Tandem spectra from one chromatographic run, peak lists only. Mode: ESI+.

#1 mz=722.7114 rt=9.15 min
# +++, 30-100%
722.7101
# ++, 10-30%
59.0633
# +, 0-10%
264.2738	369.3506	423.3424	425.3604	449.3677	451.3783	452.2211	507.4372	521.4608	547.4572	549.4918	605.6497	607.5680	622.6320	623.6464	646.6476	704.6675	704.7072	705.5134	705.5986

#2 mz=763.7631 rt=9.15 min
# +++, 30-100%
646.6452
# ++, 10-30%
264.2677	628.6328	664.6580	763.7600
# +, 0-10%
184.0736	616.6318

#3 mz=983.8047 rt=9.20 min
# +++, 30-100%
429.3709	445.3683	983.8013
# +, 0-10%
430.3807	503.4230	789.6079

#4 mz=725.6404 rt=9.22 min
# +++, 30-100%
725.6381
# ++, 10-30%
59.0629
# +, 0-10%
195.0358	201.9406	203.1789	429.3678	531.2864	542.4808	551.4941	666.4648	666.4948	692.5244	708.4251	708.6054

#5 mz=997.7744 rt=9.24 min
# +++, 30-100%
429.3726	997.7764
# ++, 10-30%
430.3804	445.3673
# +, 0-10%
488.4336	504.4214

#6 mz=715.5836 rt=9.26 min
# +++, 30-100%
715.5777
# ++, 10-30%
640.6214
# +, 0-10%
59.0618	195.0359	281.2856	300.3006	360.3508	411.3472	433.3145	433.3333	437.3672	439.3709	459.3363	599.4912

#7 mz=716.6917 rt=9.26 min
# +++, 30-100%
59.0630	716.6873

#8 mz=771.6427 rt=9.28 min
# +++, 30-100%
352.2149	431.2841	640.6292	711.5526
# ++, 10-30%
114.0917	184.0746	370.2282	640.6061	711.5097	753.5566	753.5851	753.6754
# +, 0-10%
59.0649	352.1918	360.3412	360.3597	370.3436	491.3081	611.8712

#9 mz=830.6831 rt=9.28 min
# +++, 30-100%
830.6882
# ++, 10-30%
184.0739	599.5002
# +, 0-10%
195.0355	283.2079	313.2688	509.4242	519.4423	521.4542	574.5098	601.5195	627.5396	640.6201	647.4865	680.6211	711.5400	723.3368	771.4805	771.5797	795.6373	813.6265	813.6595

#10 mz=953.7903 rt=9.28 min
# +++, 30-100%
953.7841
# ++, 10-30%
759.5596
# +, 0-10%
59.0638	184.0714	195.0338	205.0847	279.1498	429.3411	429.3733	602.5279	640.6347	654.4800	658.6423	675.6858	680.6216	758.5658	846.5314	868.6756	890.5883	893.5598	893.6133	923.7572

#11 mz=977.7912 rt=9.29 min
# +++, 30-100%
977.7794
# ++, 10-30%
533.3326	782.5588	783.5388	783.6075	857.5526	912.4851
# +, 0-10%
59.0620	195.0384	468.3378	468.3729	533.3597	640.6201	641.6574	680.6143	783.5571	783.5831	857.5157	917.5159	917.6185	917.6463	942.7532

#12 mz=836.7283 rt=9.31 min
# +++, 30-100%
537.4446	836.7185
# ++, 10-30%
549.4834	563.4622	565.4786	591.4983
# +, 0-10%
184.0723	339.2895	491.4040	515.4117	521.4536	523.4747	539.4181	551.4956	577.5174	597.4880	625.5169	819.6443	819.7009	819.7631

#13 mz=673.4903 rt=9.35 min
# +++, 30-100%
638.6133
# ++, 10-30%
358.3400
# +, 0-10%
369.3408	369.3636	370.3528	665.6367

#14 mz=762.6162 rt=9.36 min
# +++, 30-100%
465.3921	491.4066	680.6161
# ++, 10-30%
463.3753	489.3954	517.4246	519.4398	545.4571	547.4712	573.4870	575.5013	601.5190
# +, 0-10%
184.0740	467.4152	493.4250	578.5115	579.5217	702.6041	745.6267

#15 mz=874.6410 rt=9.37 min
# +++, 30-100%
217.0179	680.6200	874.6525
# +, 0-10%
195.0362	575.5021	577.5175	601.5156

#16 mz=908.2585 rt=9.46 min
# +++, 30-100%
597.4877	908.2517
# ++, 10-30%
599.5023	891.7017
# +, 0-10%
184.0724	221.0819	281.0498	337.2686	341.0170	355.0692	356.0713	357.0660	429.0883	430.0918	431.0841	573.4821	579.5143	611.4605	613.4707	613.5024	621.4846	623.4973

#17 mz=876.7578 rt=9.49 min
# +++, 30-100%
577.5010	876.7535
# ++, 10-30%
603.5253
# +, 0-10%
184.0727	531.4465	557.4625	563.4902	563.5141	575.4971	579.5062	589.5083	591.4965	602.5270	617.5046	794.6160	794.6425	858.7636	859.7375	870.7135	873.8462

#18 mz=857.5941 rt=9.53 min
# +++, 30-100%
195.0362	857.5952
# +, 0-10%
59.0638	116.9669	184.0711	628.5519	663.5640	762.5035	762.5255	774.5225	774.5719	792.5438	797.4488	797.4897	797.5701	840.6752	854.9400

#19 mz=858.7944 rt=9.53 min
# +++, 30-100%
547.4696	549.4865
# ++, 10-30%
195.0363	575.5015	599.5037	841.6926
# +, 0-10%
184.0734	587.4622	627.5339

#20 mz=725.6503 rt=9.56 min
# +++, 30-100%
59.0622	325.3150	438.3837	441.4166	452.3748	523.4854	524.4734	542.4783	552.4975	566.5058	666.4803	690.6249	707.6814	708.5060	708.6616
# ++, 10-30%
195.0395	335.1258	397.3828	430.3805	469.3667	531.2540	707.7054

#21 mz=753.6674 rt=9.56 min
# +++, 30-100%
753.6576
# +, 0-10%
59.0620	133.0895	177.1158	452.3793	479.4106	508.5110	509.4567	552.4790	675.8608	694.5015	744.9452	744.9915	751.2101

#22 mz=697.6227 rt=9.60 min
# +++, 30-100%
59.0629	369.3503	370.3504	580.5414	582.5345
# ++, 10-30%
454.3518	514.4603	582.5714
# +, 0-10%
360.3670	662.5349	680.4141	680.5872

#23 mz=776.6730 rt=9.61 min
# +++, 30-100%
575.4981	776.6696
# ++, 10-30%
503.4042	758.7330
# +, 0-10%
264.2685	477.3911	479.4096	481.4140	491.4154	502.4991	505.4280	519.4373	547.4666	561.4854	577.5261	589.5074

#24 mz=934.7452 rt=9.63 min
# +++, 30-100%
934.7420
# ++, 10-30%
623.5026	625.5193
# +, 0-10%
337.2718	339.2889	573.4865	589.4798	597.4759	599.5024	613.4704	613.4950	615.5125	621.5096	647.4755	647.5202	770.6267	895.6547	895.7016	895.7372	917.7118	917.7479	931.8203

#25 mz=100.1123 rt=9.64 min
# +++, 30-100%
55.0575	83.0879	100.1141
# +, 0-10%
53.0404	54.8915

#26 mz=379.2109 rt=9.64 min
# +++, 30-100%
149.0214	185.1644	214.9522	217.0181	258.9592	280.1007	300.8875	319.0061
# ++, 10-30%
59.0636	116.9703	156.8901	195.0389	196.9671	258.9404	258.9949	318.9293	318.9709
# +, 0-10%
71.0844	139.0677	184.9846	256.9582	258.7372

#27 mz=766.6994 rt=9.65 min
# +++, 30-100%
466.3932	467.4016	468.4102	469.4123	491.4094	492.4099	493.4142	494.4259	495.4291	521.4481	549.4781	551.4974	576.5034	577.5059	579.5228
# ++, 10-30%
465.3943	520.4416	522.4673	523.4592	548.4695	550.4909	578.5239

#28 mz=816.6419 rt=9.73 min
# +++, 30-100%
519.4390	521.4550	545.4544	571.4699	573.4862	599.5017	799.6763
# ++, 10-30%
517.4243	543.4400	547.4692	601.5162
# +, 0-10%
261.2213	263.2359	575.4987	781.6676	814.0836

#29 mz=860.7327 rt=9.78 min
# +++, 30-100%
549.4852	860.7269
# ++, 10-30%
551.4999	577.5146	843.6976
# +, 0-10%
313.2739	573.4812	575.5002	587.4638

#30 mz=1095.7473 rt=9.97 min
# +++, 30-100%
195.0352	901.7141	1095.7509
# +, 0-10%
116.9679	849.6839	900.6988

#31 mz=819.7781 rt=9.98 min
# +++, 30-100%
520.4424	521.4542	522.4569	545.4543	546.4576	547.4697	548.4723	573.4850	574.4882	576.5035	602.5204	802.6954
# ++, 10-30%
519.4390	524.4737	550.4894	575.5010	601.5171
# +, 0-10%
523.4691	549.4852	604.5369	784.6871	817.0908

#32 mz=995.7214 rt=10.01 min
# +++, 30-100%
195.0361	650.5198
# ++, 10-30%
648.5013	649.5149
# +, 0-10%
116.9684	647.4983	674.5079	696.5041	978.7488	978.7897

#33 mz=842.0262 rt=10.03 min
# +++, 30-100%
523.4654	543.4331	549.4996	575.4916	577.5148	603.5302	788.8953	825.7026
# ++, 10-30%
184.0753	233.1810	285.2496	545.4661	547.5038	569.4485	571.4569	573.4816	575.5126	578.5271	743.0008	743.0734	784.5728	788.8712

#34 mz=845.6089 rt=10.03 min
# +++, 30-100%
546.4566	547.4684	548.4711	549.4843	550.4871	571.4691	572.4728	573.4840	574.4865	599.5007	600.5033	828.7097
# ++, 10-30%
261.2216	545.4541	575.5011	576.5037	602.5190	810.7004
# +, 0-10%
311.2582	522.4572	601.5178	843.0258

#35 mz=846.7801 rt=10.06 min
# +++, 30-100%
547.4655	548.4742	549.4822	550.4893	551.4921	572.4742	573.4802	574.4890	575.4938	601.5096	829.7160
# ++, 10-30%
546.4594	571.4681	576.5043	577.5058	600.5046	811.7014
# +, 0-10%
261.2213	262.2248	545.4545	599.4965	603.5225

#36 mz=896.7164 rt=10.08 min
# +++, 30-100%
597.4837	599.4974	601.5134	879.7357
# ++, 10-30%
550.4883	551.4914	625.5121	861.7269
# +, 0-10%
261.2211	263.2369	337.2723	549.4847	573.4849	574.4860	575.4952	576.5026	577.5071	622.4872	623.4930	624.5013	893.8803

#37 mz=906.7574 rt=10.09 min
# +++, 30-100%
906.7482
# ++, 10-30%
561.4857	888.8094
# +, 0-10%
262.2553	264.2682	339.2844	575.4893	577.5089	585.4867	586.5937	587.5084	597.4872	599.4974	601.5090	607.4737	609.4797	623.4904	633.4883	647.5006	649.5093	824.6788	889.7213

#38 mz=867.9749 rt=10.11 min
# +++, 30-100%
523.4782	533.4628	535.4772	547.4694	549.4938	551.5125	552.4958	559.4559	561.4896	563.7902	564.8049	573.4839	578.5222	579.5399	580.5364	589.5183	611.8729	612.8768
# ++, 10-30%
550.5162	575.4882	601.5049	623.4994

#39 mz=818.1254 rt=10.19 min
# +++, 30-100%
252.2650	518.5331	520.5450	521.4562	545.4509	547.4689	551.5218	573.4760	760.5633	800.7864
# ++, 10-30%
184.0763	519.4320	523.4791	551.5118	575.4971	575.5310	577.5168	601.5028	800.7728	801.6663	801.7842
# +, 0-10%
600.6335

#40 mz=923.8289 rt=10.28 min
# +++, 30-100%
575.5006	576.5045	601.5154	602.5192	603.5309	604.5347	623.5001	624.5037	626.5182	650.5190	906.7563
# ++, 10-30%
339.2887	577.5142	578.5190	599.4984	600.5046	625.5161	649.5147	920.8180
# +, 0-10%
313.2591	340.2923	628.5323

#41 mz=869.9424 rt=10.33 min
# +++, 30-100%
561.4888	563.4978	572.5815	573.4910	575.5009	587.5009	589.5103	601.5151
# ++, 10-30%
549.4722	570.5467	577.5001	603.5404	866.9244
# +, 0-10%
251.2397	265.2551	299.2555	552.5151	565.5135	572.4939	843.7480	852.7168	852.8040

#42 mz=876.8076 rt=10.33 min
# +++, 30-100%
575.4935	576.4957	577.5044	578.5116	579.5179	580.5292	581.5281	601.5049	602.5112	603.5157	859.7520
# ++, 10-30%
574.4858	600.5073	604.5321	841.7457
# +, 0-10%
59.0632	262.2259	263.2307	551.4896	552.5006	605.5222	873.9521

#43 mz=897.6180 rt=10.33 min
# +++, 30-100%
551.5022	552.5056	624.5049	880.7422
# ++, 10-30%
623.5021
# +, 0-10%
239.2366	293.2249	311.2354	312.2399	313.2739	314.2769	550.4886	575.4982	576.5059	577.5186	578.5175	598.4901	600.5071

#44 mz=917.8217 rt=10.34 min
# +++, 30-100%
917.8110
# ++, 10-30%
899.8547	903.7411
# +, 0-10%
59.0626	88.0767	100.1137	575.4940	576.4941	577.5128	599.4815	601.5116	602.5156	603.5294	604.5424	605.5408	606.5518	647.4810	882.8475	900.7774	900.8458	900.8804	914.8051

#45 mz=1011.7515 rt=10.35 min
# +++, 30-100%
195.0353	929.7473	1011.7431
# ++, 10-30%
953.7539
# +, 0-10%
116.9678	373.2026	817.6875	828.7238	853.6993	853.7303	877.7449	894.8392	904.7470	904.7921	905.7688	912.8613	928.7429	929.6992	951.7305	953.8040	967.6993

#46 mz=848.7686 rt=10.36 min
# +++, 30-100%
549.4818	575.4973	577.5124	603.5296	848.7604
# ++, 10-30%
831.7387
# +, 0-10%
237.2214	239.2369	265.2522	339.2893	547.7286	551.0204	551.5048	846.0456

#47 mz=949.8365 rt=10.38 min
# +++, 30-100%
603.5313	604.5356	650.5204	932.7738
# ++, 10-30%
602.5161	626.5195	628.5358	649.5160
# +, 0-10%
311.2366	312.2402	339.2886	340.2919	601.5152	625.5140	627.5291	647.5026	648.5039	651.5325	652.5356	676.5333	946.7518

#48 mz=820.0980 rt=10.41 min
# +++, 30-100%
520.5562	521.4518	523.4628	547.4713	549.4691	549.4979	551.5060	575.4971	802.8021
# ++, 10-30%
184.0783	518.5234	520.5402	521.4775	545.4440	577.5053
# +, 0-10%
520.4341	521.4355	522.4918	546.5610	547.5347	548.4829

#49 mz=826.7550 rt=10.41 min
# +++, 30-100%
826.7631
# ++, 10-30%
526.4802	551.4932	552.4965	553.5009
# +, 0-10%
523.4692	524.4709	525.4761	527.4858	549.4918	550.4894	551.5291	554.5131	555.5151	578.4998	578.5193	579.5259	579.5701	580.5259	581.5308	809.7214	824.0884

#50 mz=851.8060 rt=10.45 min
# +++, 30-100%
550.4878	551.4938	552.4991	553.5094	576.5048	577.5087	578.5125	579.5226	580.5258
# ++, 10-30%
549.4835	554.5101	575.5001	606.5375
# +, 0-10%
604.5361	605.5375	834.7458

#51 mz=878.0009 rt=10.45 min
# +++, 30-100%
576.5049	577.5084	578.5134	579.5226	580.5262	602.5199	603.5235	604.5272
# ++, 10-30%
575.5010	605.5393	606.5418	860.7662
# +, 0-10%
265.2493	601.5171	842.7554	874.9622

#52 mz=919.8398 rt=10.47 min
# +++, 30-100%
613.8894	614.8925
# ++, 10-30%
615.8970
# +, 0-10%
612.8803

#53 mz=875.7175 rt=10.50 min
# +++, 30-100%
575.4982	576.5013	577.5132	578.5161	601.5132	602.5170	604.5328	858.7569
# ++, 10-30%
603.5336
# +, 0-10%
239.2372	245.2262	263.2373	264.2401	265.2528	313.2735	314.2770	339.2897	340.2930	552.5037	574.4886	840.7473	872.9793

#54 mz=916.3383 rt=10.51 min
# +++, 30-100%
611.8755	612.8821	613.8889	916.3310
# ++, 10-30%
610.8715
# +, 0-10%
614.8936

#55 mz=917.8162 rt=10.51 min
# +++, 30-100%
612.8831	613.8881
# ++, 10-30%
614.8921	917.8102
# +, 0-10%
611.8770

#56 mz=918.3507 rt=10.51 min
# +++, 30-100%
613.8879	918.3435
# ++, 10-30%
612.8831	614.8964
# +, 0-10%
611.9107	915.4025

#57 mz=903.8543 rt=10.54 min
# +++, 30-100%
602.5190	603.5248	604.5297	605.5391	606.5439	629.5394	630.5461	886.7825
# ++, 10-30%
59.0634	577.5145	578.5183	579.5222	580.5251	601.5095	628.5356	868.7651
# +, 0-10%
575.4983	576.5018	600.5038	607.5540	608.5581	900.9105

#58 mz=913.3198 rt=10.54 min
# +++, 30-100%
913.3169
# ++, 10-30%
591.5330	592.5319	608.8546	609.8643	610.8683	611.8766	894.8603
# +, 0-10%
264.2658	287.2367	603.5325	607.8416	612.8801	613.5185	613.8929	614.5239	614.6202	625.5172	626.5211	895.7844	895.8627	896.7825

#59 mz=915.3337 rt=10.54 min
# +++, 30-100%
610.8707	611.8764	915.3300
# ++, 10-30%
612.8837	613.8882
# +, 0-10%
59.0632	609.8621	614.8936

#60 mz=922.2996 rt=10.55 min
# +++, 30-100%
922.2988
# +, 0-10%
575.4868	575.5233	576.5059	577.5198	601.5125	601.5457	603.5445	610.8621	611.8839	612.8714	614.9106	615.8984	616.8943	616.9318	617.9097	623.5044	633.8608	649.5219	905.3458	905.7634	919.7789

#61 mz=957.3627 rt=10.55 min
# +++, 30-100%
603.5349	957.3646
# ++, 10-30%
100.1126	605.5501	651.5323	940.8217
# +, 0-10%
59.0621	627.5236	629.5625	649.5191	655.5312	674.5063	933.7944	950.8243	954.6990	955.5234

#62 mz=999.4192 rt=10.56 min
# +++, 30-100%
100.1128	195.0342	905.7400	939.7593	982.7149	982.8037
# ++, 10-30%
83.0893	88.0780	117.1101	193.0235	577.4907	593.0630	601.5204	982.7669
# +, 0-10%
116.9673	829.7289	982.6168

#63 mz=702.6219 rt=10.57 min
# +++, 30-100%
369.3500	383.3661	702.6120
# ++, 10-30%
381.3527
# +, 0-10%
147.1165	161.1344	175.1483	243.2013	273.2675	297.2610	311.2614

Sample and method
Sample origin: Homo sapiens
Sample: material: blood plasma; time: baseline before first ECT; method: QTOF positive mode; clinical group: treatment-resistant depression; treatment: electroconvulsive therapy
Data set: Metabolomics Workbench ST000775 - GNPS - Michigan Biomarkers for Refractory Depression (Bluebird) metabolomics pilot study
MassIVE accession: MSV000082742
